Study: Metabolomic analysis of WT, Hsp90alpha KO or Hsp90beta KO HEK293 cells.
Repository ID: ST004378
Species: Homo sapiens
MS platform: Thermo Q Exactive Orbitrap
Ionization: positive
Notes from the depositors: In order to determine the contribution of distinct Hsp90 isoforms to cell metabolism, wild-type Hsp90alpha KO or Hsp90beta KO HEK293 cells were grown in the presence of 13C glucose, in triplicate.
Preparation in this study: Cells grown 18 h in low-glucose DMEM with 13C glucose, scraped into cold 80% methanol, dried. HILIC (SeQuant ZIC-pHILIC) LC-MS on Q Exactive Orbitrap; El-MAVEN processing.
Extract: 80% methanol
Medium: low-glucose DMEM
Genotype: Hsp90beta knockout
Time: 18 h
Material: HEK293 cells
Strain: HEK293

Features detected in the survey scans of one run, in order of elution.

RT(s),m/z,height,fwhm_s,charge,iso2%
533,284.143,2.6e4,14,-,-
534,368.056,3.1e4,25,-,-
534,281.029,2.9e4,31,-,-
534,350.013,2.8e4,9,-,-
535,134.081,9.0e4,18,-,-
535,185.021,7.9e4,62,-,-
535,144.081,5.1e4,23,-,-
535,180.978,4.8e4,42,-,-
535,308.048,2.9e4,24,-,-
537,244.129,1.1e5,13,-,-
537,239.019,3.0e4,34,-,-
538,206.027,1.5e5,41,-,-
538,104.992,1.5e5,63,-,-
538,230.113,3.8e4,32,-,-
538,100.039,3.4e4,74,-,-
539,106.086,7.8e4,18,-,-
539,152.038,4.5e4,15,-,-
539,227.087,2.6e4,23,-,-
540,247.079,1.3e5,16,-,-
540,279.000,2.8e4,16,-,-
542,232.118,2.6e5,17,1,-
542,203.102,1.3e5,13,1,-
542,203.015,1.2e5,13,-,-
542,298.045,6.3e4,14,-,-
542,272.134,4.7e4,13,-,-
542,219.071,3.5e4,10,-,-
542,281.113,3.2e4,17,-,-
543,277.089,3.0e5,14,1,-
543,197.089,1.6e5,13,-,-
543,282.068,5.1e4,14,-,-
543,276.081,4.3e4,19,-,-
544,287.074,5.5e4,13,-,-
544,293.078,2.8e4,13,-,-
544,293.063,2.8e4,19,-,-
546,205.068,2.3e5,17,1,-
546,211.088,1.5e5,16,-,-
546,147.076,1.3e5,12,-,-
546,303.036,3.2e4,18,-,-
546,102.131,3.0e4,30,-,-
546,188.128,2.8e4,60,-,-
